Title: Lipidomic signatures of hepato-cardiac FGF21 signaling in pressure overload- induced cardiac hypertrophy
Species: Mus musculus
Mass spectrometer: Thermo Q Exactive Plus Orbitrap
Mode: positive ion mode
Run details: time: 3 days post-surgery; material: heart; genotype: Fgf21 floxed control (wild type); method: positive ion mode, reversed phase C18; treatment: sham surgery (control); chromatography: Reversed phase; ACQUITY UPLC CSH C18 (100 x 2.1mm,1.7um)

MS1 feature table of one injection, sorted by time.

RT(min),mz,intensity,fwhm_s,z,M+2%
9.98,624.6400,3.8e5,63,1,-
9.98,856.5815,2.9e5,13,1,-
9.98,828.5510,1.9e5,13,-,-
9.98,740.5572,1.6e5,13,1,-
9.98,599.5036,1.6e5,11,1,-
9.98,767.6040,1.6e5,14,-,-
9.98,812.5185,1.3e5,17,-,-
9.98,661.5514,1.2e5,10,1,-
9.98,690.6042,7.1e4,7,-,-
9.98,840.5891,7.0e4,13,-,-
9.98,420.2949,6.8e4,18,-,-
9.99,796.6212,1.2e6,22,1,14
9.99,655.4699,5.5e5,8,1,-
9.99,718.6347,1.7e5,8,1,-
9.99,826.6230,1.4e5,26,-,-
9.99,596.6088,1.0e5,29,-,-
9.99,606.6708,9.5e4,20,-,-
9.99,815.5393,7.7e4,15,-,-
9.99,595.5884,7.4e4,15,-,-
9.99,838.5345,7.1e4,8,-,-
9.99,372.2738,6.8e4,48,-,-
10.01,171.1853,9.3e5,219,-,-
10.01,164.1432,4.3e5,218,-,-
10.01,833.5860,1.4e5,17,-,-
10.01,582.5928,1.1e5,30,1,-
10.01,704.6196,7.7e4,7,-,-
10.02,822.6277,1.9e6,23,-,-
10.02,195.1225,1.7e5,15,-,-
10.02,812.6592,1.5e5,12,1,-
10.02,478.0070,1.2e5,9,-,-
10.02,462.3055,8.5e4,34,-,-
10.02,606.4202,7.4e4,16,-,-
10.02,808.8944,7.1e4,9,-,-
10.04,842.6030,7.3e5,11,1,15
10.04,716.5081,3.3e5,10,2,-
10.04,829.5552,9.3e4,11,-,-
10.04,225.2088,8.7e4,9,-,-
10.04,628.7830,8.1e4,14,3,-
10.04,739.5289,6.8e4,6,-,-
10.04,476.3212,6.6e4,34,-,-
10.05,814.5362,1.2e5,14,-,-
10.05,1432.0058,9.1e4,10,1,-
10.07,823.6303,3.6e5,19,-,-
10.07,772.5863,3.5e5,14,1,-
10.09,884.6133,2.2e5,8,1,-
10.09,717.5114,1.9e5,9,-,-
10.09,195.1224,1.5e5,3,-,-
10.09,858.5768,1.0e5,22,-,-
10.09,478.3422,9.2e4,10,3,-
10.10,766.5722,5.1e5,12,1,-
10.10,728.5596,2.6e5,14,1,-
10.10,920.6848,1.2e5,12,1,-
10.10,788.5173,1.0e5,6,-,-
10.11,766.5362,8.8e5,9,1,-
10.11,847.6389,3.0e5,18,-,-
10.11,804.5908,1.4e5,12,1,-
10.11,376.2686,7.2e4,25,-,-
10.13,858.5971,5.8e5,10,1,13
10.13,802.6435,3.2e5,13,1,-
10.15,874.5714,1.0e5,11,-,-
10.15,782.5109,7.0e4,6,-,-
10.18,1488.0957,5.7e5,9,1,48
10.18,846.6362,5.3e5,21,-,-
10.18,714.5432,3.6e5,14,1,15
10.18,1488.1351,8.5e4,9,-,-
10.21,790.6082,1.7e6,16,1,13
10.21,834.5827,1.4e6,14,1,-
10.21,774.5863,1.2e6,6,-,-
10.21,184.0730,1.2e6,12,1,-
10.21,775.5891,1.0e6,11,-,-
10.21,894.6687,7.1e5,21,1,16
10.21,603.5342,6.1e5,10,1,-
10.21,831.6579,2.2e5,14,1,-
10.21,845.6725,1.9e5,11,1,-
10.21,603.5057,1.2e5,6,-,-
10.21,894.6462,9.1e4,16,-,-
10.21,186.1851,7.7e4,208,-,-
10.24,797.6516,4.1e5,13,1,18
10.24,851.6342,2.6e5,16,1,-
10.24,880.6514,1.5e5,12,-,-
10.24,881.6543,1.4e5,7,-,-
10.24,728.5956,8.9e4,19,-,-
10.24,584.4731,7.5e4,71,-,-
10.24,260.1487,7.3e4,19,-,-
10.24,234.0968,6.9e4,62,-,-
10.24,158.0963,6.6e4,193,-,-
10.26,392.2916,3.0e5,11,1,-
10.26,775.8457,1.2e5,6,-,-
10.26,986.6720,1.0e5,16,2,-
10.26,348.2009,9.1e4,32,-,-
10.26,849.6474,8.8e4,10,-,-
10.26,194.2609,8.5e4,9,-,-
10.26,201.4359,8.2e4,9,-,-
10.26,758.6248,8.0e4,19,-,-
10.26,358.2581,7.1e4,41,-,-
10.28,863.6617,1.8e6,13,1,16
10.28,635.5396,1.6e6,12,1,10
10.28,770.5725,1.3e6,14,1,8
10.28,508.2815,8.6e5,12,1,-
10.28,385.2728,2.9e5,12,1,-
10.28,710.5720,2.6e5,10,1,-
10.28,194.2635,1.7e5,9,-,-
10.28,493.5888,1.4e5,12,-,-
10.28,888.6464,7.6e4,14,-,-
10.28,816.5887,7.6e4,35,-,-
10.28,181.1220,7.3e4,113,-,-
10.30,877.6783,1.1e6,13,1,16
10.30,526.2922,9.5e5,12,1,-
10.30,1496.1384,3.5e5,13,1,37
10.30,758.5464,1.7e5,12,1,-
10.30,195.1225,1.7e5,28,-,-
10.30,891.6941,1.5e5,10,-,-
10.30,747.5061,1.2e5,20,-,-
10.30,493.3380,1.2e5,15,2,-
10.30,416.2141,7.8e4,16,-,-
10.30,432.2375,7.5e4,49,-,-
10.30,589.5660,7.0e4,15,-,-
10.30,870.6469,6.8e4,10,-,-
10.32,801.5478,9.5e4,19,-,-
10.32,777.2690,9.4e4,7,-,-
10.32,580.4932,7.9e4,7,-,-
10.32,597.5752,7.4e4,8,-,-
10.32,765.5264,6.9e4,5,-,-
10.34,224.1278,1.6e6,228,1,-
10.34,552.5346,1.2e6,10,1,8
10.34,782.5675,1.1e6,14,1,-
10.34,534.5240,7.9e5,9,1,-
10.34,870.6686,4.3e5,18,1,16
10.34,814.5147,2.4e5,20,1,-
10.34,657.4492,2.3e5,14,3,-
10.34,163.0751,2.3e5,339,-,-
10.34,791.5774,1.9e5,23,-,-
10.34,606.6705,1.0e5,6,-,-
10.36,829.6787,3.0e5,11,1,-
10.36,985.6692,1.5e5,16,2,-
10.36,639.6402,1.3e5,8,1,-
10.36,596.5721,1.1e5,7,-,-
10.36,610.5880,7.7e4,10,-,-
10.36,703.5746,7.5e4,23,-,-
10.38,194.1174,5.0e5,281,-,-
10.38,658.4523,9.9e4,16,-,-
10.38,856.6516,6.6e4,15,-,-
10.39,685.5606,1.5e5,11,-,-
10.39,779.6465,9.3e4,11,-,-
10.39,833.4774,8.9e4,32,-,-
10.39,329.0048,8.7e4,166,-,-
10.41,770.6074,1.5e6,16,1,10
10.41,638.6556,2.5e5,64,-,-
10.41,508.8967,9.2e4,14,-,-
10.41,244.1903,7.3e4,216,-,-
10.42,502.3156,1.9e5,77,1,-
10.42,824.5571,1.6e5,12,1,-
10.42,540.5348,1.0e5,10,-,-
10.42,665.5509,8.5e4,9,-,-
10.42,832.6212,7.0e4,15,-,-
10.44,1087.7381,2.7e5,9,1,28
10.44,778.6430,1.9e5,9,-,-
10.45,584.5614,1.3e5,10,1,-
10.45,893.6743,1.0e5,11,-,-
10.45,957.6745,8.7e4,8,-,-
10.45,1175.8464,6.9e4,6,-,-
10.47,784.5848,1.2e5,12,-,-
10.47,1109.7200,9.3e4,10,1,-
10.47,907.6903,8.4e4,9,-,-
10.47,1145.7919,8.0e4,5,-,-
10.49,828.5514,5.3e5,12,1,-
10.49,184.1807,1.4e5,296,-,-
10.49,850.5332,9.0e4,9,-,-
10.50,842.6035,1.1e5,18,-,-
10.50,868.6530,7.7e4,17,-,-
10.51,1237.8150,1.0e5,10,1,-
10.53,742.5733,3.2e5,22,1,-
10.53,882.6694,1.2e5,13,1,-
10.53,804.6592,8.8e4,38,-,-
10.55,606.4206,6.7e4,12,-,-
10.58,178.1224,2.2e5,280,-,-
10.58,306.1905,8.0e4,116,-,-
10.58,833.5873,7.0e4,44,-,-
10.60,700.5880,6.2e5,10,1,11
10.60,846.5980,2.5e5,15,1,-
10.60,742.6354,2.4e5,10,1,-
10.60,685.5510,2.1e5,7,1,-
10.60,641.5144,1.6e5,9,1,-
10.60,714.6042,1.0e5,10,1,-
10.60,408.2587,6.6e4,87,-,-
10.61,686.5725,1.4e6,11,1,9
10.61,679.4703,6.1e5,9,-,-
10.61,313.2733,2.8e5,11,1,-
10.61,820.5234,2.2e5,21,1,-
10.61,728.6195,1.2e5,10,1,-
10.62,768.5888,4.0e5,25,1,-
10.62,195.1225,1.7e5,4,-,-
10.62,856.5821,1.6e5,42,-,-
10.66,749.6158,1.5e5,35,-,-
10.66,473.2643,1.1e5,46,-,-
10.67,676.5280,2.9e5,12,1,-
10.67,371.2803,1.5e5,9,2,-
10.67,857.5857,9.6e4,40,-,-
10.67,804.5525,7.2e4,15,-,-
10.69,741.5554,3.3e5,9,1,30
10.69,768.6352,2.0e5,13,1,-
10.69,195.1226,1.5e5,11,-,-
10.69,225.2089,1.5e5,25,-,-
10.69,239.2245,7.6e4,41,-,-
10.70,850.6318,9.5e5,19,1,15
10.70,688.5894,1.2e5,8,1,-
10.71,660.5573,5.5e5,8,1,-
10.71,665.5126,2.2e5,8,1,-
10.71,872.6142,7.8e4,14,-,-
10.73,211.1933,1.1e5,39,-,-
10.75,162.0759,1.9e5,215,-,-
10.75,210.1962,1.2e5,309,-,-
10.77,754.5754,4.8e5,13,1,12
10.80,800.5568,1.0e6,12,1,8
10.80,822.5387,2.0e5,10,1,-
10.82,578.5508,3.1e5,10,1,-
10.82,865.6791,1.2e5,11,1,-
10.82,173.2010,1.1e5,310,-,-
10.82,766.5801,1.1e5,9,-,-
10.82,828.5898,7.2e4,10,-,-
10.82,636.6042,7.1e4,7,-,-
10.82,879.6953,6.9e4,9,-,-
10.83,705.4858,3.5e5,14,1,21
10.83,560.5401,1.8e5,9,1,-
10.83,450.3057,6.7e4,121,-,-
10.85,689.5120,1.1e6,13,1,11
10.85,754.6348,8.3e4,11,1,-
10.86,804.5910,1.7e5,14,1,-
10.86,667.5302,8.0e4,10,-,-
10.88,712.5877,1.1e6,11,1,12
10.88,726.6033,5.1e5,12,1,15
10.88,711.5673,3.1e5,12,1,-
10.88,768.6510,1.9e5,11,1,-
10.88,339.2888,1.9e5,14,-,-
10.88,740.6195,8.6e4,10,-,-
10.90,352.2323,1.0e5,93,-,-
10.90,330.2634,9.6e4,233,-,-
10.90,725.5827,7.6e4,11,-,-
10.90,862.6141,7.2e4,19,-,-
10.91,881.6738,2.7e5,12,1,-
10.91,747.6378,9.6e4,12,1,-
10.91,784.5848,9.0e4,30,-,-
10.91,851.4876,7.7e4,12,1,-
10.93,816.5506,1.9e6,12,1,13
10.93,770.6061,1.7e6,19,1,-
10.93,838.5329,2.7e5,14,1,16
10.93,895.6899,1.7e5,11,-,-
10.93,195.1225,1.5e5,9,-,-
10.93,832.5260,1.3e5,12,1,-
10.94,364.2322,1.3e5,89,-,-
10.94,654.5551,9.3e4,19,-,-
10.94,852.6201,8.7e4,10,-,-
10.94,372.2222,7.8e4,171,-,-
10.94,942.6574,7.6e4,12,1,-
10.97,1496.1034,7.2e4,6,1,-
10.98,724.5249,2.8e5,14,1,-
10.98,857.6746,8.5e4,9,-,-
11.00,732.5542,1.7e5,21,1,-
11.00,738.5859,1.4e5,11,1,-
11.00,814.5349,8.5e4,37,-,-
11.04,820.5855,2.7e5,26,-,-
11.04,334.2215,1.1e5,183,-,-
11.04,844.6184,6.8e4,14,-,-
11.06,823.6401,8.0e5,21,1,-
11.06,822.5967,1.4e5,16,1,-
11.06,748.5650,1.1e5,16,1,-
11.09,652.5510,7.3e5,9,1,-
11.09,796.5232,3.0e5,10,1,-
11.11,858.6683,8.9e4,24,-,-
11.11,803.6248,8.4e4,19,-,-
11.12,822.6366,1.5e6,21,-,-
11.12,839.6615,2.5e5,9,1,-
11.12,853.6784,1.9e5,11,1,-
11.12,611.5394,1.3e5,13,1,-
11.12,790.5145,1.2e5,11,1,-
11.12,502.2925,1.1e5,12,-,-
11.12,809.4764,6.6e4,7,-,-
11.13,195.1224,1.6e5,25,-,-
11.13,484.2817,8.3e4,12,-,-
11.13,767.6132,6.9e4,13,-,-
11.15,184.0730,4.8e5,6,-,-
11.15,860.6134,3.9e5,13,1,-
11.15,723.1764,7.3e4,16,-,-
11.19,896.6844,3.9e5,14,1,23
11.19,766.6110,1.3e5,38,-,-
11.19,876.5865,7.1e4,15,-,-
11.21,723.5103,1.2e5,11,-,-
11.21,835.5876,9.7e4,11,-,-
11.21,542.6327,7.6e4,14,-,-
11.22,650.5346,7.4e4,8,-,-
11.24,888.6464,5.2e5,13,1,20
11.24,863.6165,4.2e5,14,1,-
11.24,892.6530,8.1e4,42,-,-
11.25,785.6516,1.8e6,13,1,14
11.25,184.0731,1.0e6,13,1,-
11.25,684.2030,1.0e6,11,1,40
11.25,800.5557,8.1e5,22,1,-
11.25,783.6244,4.6e5,17,1,-
11.25,920.6838,2.9e5,14,1,-
11.25,817.6908,2.1e5,11,-,-
11.25,865.6779,1.5e5,14,1,-
11.25,804.6255,1.4e5,19,1,-
11.25,804.5511,1.2e5,16,1,-
11.25,222.1122,1.1e5,233,-,-
11.27,790.5734,5.4e5,18,1,-
11.27,797.5930,3.7e5,17,1,-
11.28,486.4066,1.1e5,8,-,-
11.28,879.6938,9.3e4,13,1,-
11.28,918.6858,8.3e4,10,1,-
11.28,793.6286,8.2e4,19,-,-
11.28,788.0953,7.1e4,8,-,-
11.30,818.6927,9.4e4,12,-,-
11.30,741.6281,7.9e4,9,-,-
11.31,576.5710,1.7e5,16,1,-
11.33,710.5715,1.1e5,12,-,-
11.33,822.5381,1.0e5,19,-,-
11.33,849.6037,7.3e4,16,-,-
11.34,884.6129,2.5e5,22,1,-
11.34,802.5605,9.8e4,20,-,-
11.36,804.5898,1.4e5,13,-,-
11.36,866.5967,7.8e4,23,-,-
11.36,782.1198,7.2e4,13,-,-
11.37,830.6743,1.8e5,18,1,-
11.38,214.2275,1.1e5,250,-,-
11.40,808.5843,2.1e5,18,-,-
11.40,799.6393,1.2e5,28,-,-
11.40,805.5932,6.8e4,14,-,-
11.43,794.6025,4.2e5,20,1,-
11.43,724.6090,1.5e5,13,1,-
11.43,783.1003,7.7e4,10,-,-
11.44,195.1225,1.5e5,19,-,-
11.44,806.6363,8.7e4,20,-,-
11.46,820.6530,6.2e5,19,-,-
11.46,704.5593,2.3e5,19,1,-
11.46,798.6366,2.3e5,23,-,-
11.46,584.5245,8.1e4,13,-,-
11.46,822.6589,7.2e4,16,-,-
11.48,784.5822,1.7e6,13,1,-
11.48,634.5406,3.8e5,12,1,-
11.49,821.6566,3.0e5,20,-,-
11.49,639.4958,1.3e5,9,-,-
11.49,662.5722,8.0e4,25,-,-
11.51,852.5693,9.2e4,13,1,-
11.53,820.5851,2.7e5,22,1,-
11.53,869.5593,1.3e5,14,1,-
11.58,865.6508,2.9e5,18,1,-
11.59,768.5769,1.6e5,9,1,-
11.59,691.5272,8.0e4,10,-,-
11.59,796.6048,6.7e4,6,-,-
11.61,838.6536,9.6e4,8,1,-
11.61,298.1855,7.5e4,197,-,-
11.63,786.5851,1.1e5,10,-,-
11.65,478.2921,7.2e4,13,-,-
11.67,660.5560,1.0e6,11,1,9
11.67,750.5413,9.9e5,12,1,-
11.67,665.5112,1.7e5,11,1,-
11.67,772.5233,1.5e5,12,-,-
11.67,815.6609,1.4e5,12,1,-
11.67,914.6622,7.9e4,11,-,-
11.68,833.6500,7.1e5,13,1,13
11.68,758.6059,2.4e5,16,-,-
11.68,688.5882,1.1e5,11,1,-
11.68,829.6792,9.9e4,13,-,-
11.68,1490.1497,9.4e4,10,-,-
11.68,587.5389,8.0e4,12,-,-
11.70,858.5973,1.6e5,14,-,-
11.70,723.5099,8.4e4,19,-,-
11.70,849.6208,7.5e4,22,-,-
11.70,702.6029,7.3e4,10,-,-
11.71,850.6307,5.3e5,17,1,-
11.71,760.5868,4.4e5,57,-,-
11.71,1456.1076,1.4e5,10,1,-
11.71,573.0681,1.0e5,14,-,-
11.71,677.4653,9.1e4,16,-,-
11.72,184.0730,7.8e5,6,-,-
11.74,758.5698,5.0e5,17,1,-
11.74,572.3995,1.4e5,13,-,-
11.75,858.0951,1.4e5,12,1,-
11.75,611.5436,7.2e4,11,-,-
11.76,832.6524,3.2e5,19,-,-
11.76,178.1588,1.6e5,215,-,-
11.77,848.6749,2.9e5,22,1,-
11.77,922.7296,9.3e4,23,-,-
11.79,572.7340,1.7e5,11,-,-
11.79,823.6075,8.0e4,18,-,-
11.79,339.2885,7.3e4,33,-,-
11.80,184.0730,7.9e5,5,1,-
11.80,786.6413,6.6e5,12,1,-
11.80,742.6111,2.6e5,24,1,-
11.80,827.5748,2.3e5,29,1,-
11.82,811.0970,2.0e5,16,1,-
11.82,802.5700,1.8e5,17,-,-
11.82,921.7250,1.5e5,23,-,-
11.82,748.5418,6.7e4,19,-,-
11.83,807.6325,8.9e5,18,1,13
11.83,826.6305,1.7e5,18,1,-
11.83,856.6401,8.7e4,15,-,-
11.85,790.5733,8.8e5,14,1,-
11.85,184.0730,7.8e5,9,1,-
11.85,826.5711,5.4e5,26,-,-
